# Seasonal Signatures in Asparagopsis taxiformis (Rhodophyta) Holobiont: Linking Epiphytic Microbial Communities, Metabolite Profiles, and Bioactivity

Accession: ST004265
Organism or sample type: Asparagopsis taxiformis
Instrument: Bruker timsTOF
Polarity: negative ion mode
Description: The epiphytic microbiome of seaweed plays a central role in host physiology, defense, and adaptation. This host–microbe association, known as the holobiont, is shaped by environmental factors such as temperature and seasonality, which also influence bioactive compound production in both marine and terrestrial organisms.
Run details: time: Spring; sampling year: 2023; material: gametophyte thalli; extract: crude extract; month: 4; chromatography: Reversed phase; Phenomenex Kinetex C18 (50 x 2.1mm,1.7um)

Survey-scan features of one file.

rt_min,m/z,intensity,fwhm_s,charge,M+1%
10.59,429.213,2.1e3,17,-,-
10.59,731.437,2.1e3,50,-,-
10.59,779.497,2.1e3,11,-,-
10.59,718.725,2.1e3,13,-,-
10.59,174.077,2.0e3,19,-,-
10.59,421.149,1.8e3,69,-,-
10.59,614.358,1.7e3,43,-,-
10.59,705.507,1.7e3,13,-,-
10.59,713.428,1.7e3,17,-,-
10.59,601.355,1.6e3,42,-,-
10.59,779.572,1.6e3,53,-,-
10.59,799.556,1.3e3,11,-,-
10.59,615.364,1.3e3,9,-,-
10.59,705.712,1.2e3,9,-,-
10.62,746.346,3.9e3,28,1,42
10.62,419.151,3.5e3,45,-,-
10.62,515.281,3.3e3,37,-,-
10.62,719.607,3.1e3,19,3,68
10.62,718.611,3.0e3,19,3,65
10.62,718.570,2.7e3,17,3,82
10.62,719.116,2.7e3,13,1,67
10.62,555.310,2.6e3,32,-,-
10.62,719.674,2.6e3,11,-,-
10.62,320.998,2.5e3,11,-,-
10.62,718.760,2.5e3,13,-,-
10.62,718.968,2.4e3,15,-,-
10.62,719.747,2.3e3,13,-,-
10.62,719.857,2.3e3,13,-,-
10.62,718.795,2.2e3,9,-,-
10.62,718.826,2.0e3,7,3,108
10.62,720.051,2.0e3,7,2,91
10.62,719.980,1.9e3,15,-,-
10.62,705.477,1.8e3,9,-,-
10.62,718.664,1.8e3,13,3,139
10.62,846.639,1.8e3,43,-,-
10.62,121.029,1.7e3,37,-,-
10.62,539.391,1.6e3,17,-,-
10.62,236.916,1.5e3,51,-,-
10.62,864.519,1.5e3,15,-,-
10.62,721.549,1.3e3,11,-,-
10.65,734.310,4.1e3,15,1,37
10.65,537.397,3.7e3,56,-,-
10.65,659.292,3.3e3,17,1,44
10.65,702.545,2.9e3,15,1,62
10.65,732.331,2.9e3,26,-,-
10.65,710.266,2.8e3,9,-,-
10.65,718.930,2.6e3,9,-,-
10.65,743.531,2.6e3,9,-,-
10.65,718.698,2.5e3,9,3,98
10.65,647.306,2.5e3,64,-,-
10.65,719.690,2.5e3,15,2,59
10.65,718.864,2.5e3,13,-,-
10.65,719.726,2.4e3,13,-,-
10.65,695.474,2.2e3,19,-,-
10.65,719.963,1.9e3,13,-,-
10.65,718.834,1.9e3,13,-,-
10.65,669.604,1.8e3,51,-,-
10.65,631.289,1.6e3,26,-,-
10.69,425.306,3.8e3,9,-,-
10.69,718.580,2.3e3,20,2,106
10.69,929.381,2.1e3,8,-,-
10.69,719.778,2.0e3,15,3,90
10.69,199.170,2.0e3,71,-,-
10.69,625.399,1.9e3,57,-,-
10.69,343.268,1.9e3,117,-,-
10.69,487.269,1.7e3,63,-,-
10.69,691.521,1.7e3,52,-,-
10.69,455.271,1.6e3,22,-,-
10.69,446.242,1.5e3,68,-,-
10.69,612.385,1.5e3,36,-,-
10.69,103.004,1.5e3,24,-,-
10.69,618.282,1.5e3,9,-,-
10.69,807.525,1.4e3,13,-,-
10.69,733.434,1.3e3,15,-,-
10.69,599.369,1.3e3,31,-,-
10.69,804.501,1.1e3,23,-,-
10.72,539.327,3.6e3,62,-,-
10.72,562.440,2.0e3,47,-,-
10.72,549.423,1.9e3,69,-,-
10.72,171.103,1.7e3,54,-,-
10.72,421.281,1.6e3,36,-,-
10.72,755.425,1.5e3,40,-,-
10.72,480.307,1.5e3,25,-,-
10.72,130.993,1.3e3,25,-,-
10.75,536.353,3.3e3,60,-,-
10.75,732.295,3.0e3,9,-,-
10.75,738.471,2.4e3,49,-,-
10.75,138.939,1.8e3,38,-,-
10.75,717.572,1.7e3,35,-,-
10.75,469.287,1.6e3,17,-,-
10.78,534.303,3.2e3,7,-,-
10.78,717.611,2.9e3,81,-,-
10.78,726.260,2.4e3,15,-,-
10.78,750.306,1.9e3,15,-,-
10.81,357.319,3.2e3,58,-,-
10.81,198.840,1.9e3,45,-,-
10.81,645.513,1.6e3,41,-,-
10.81,189.874,1.4e3,31,-,-
10.84,788.672,3.3e3,61,-,-
10.84,365.219,2.7e3,60,-,-
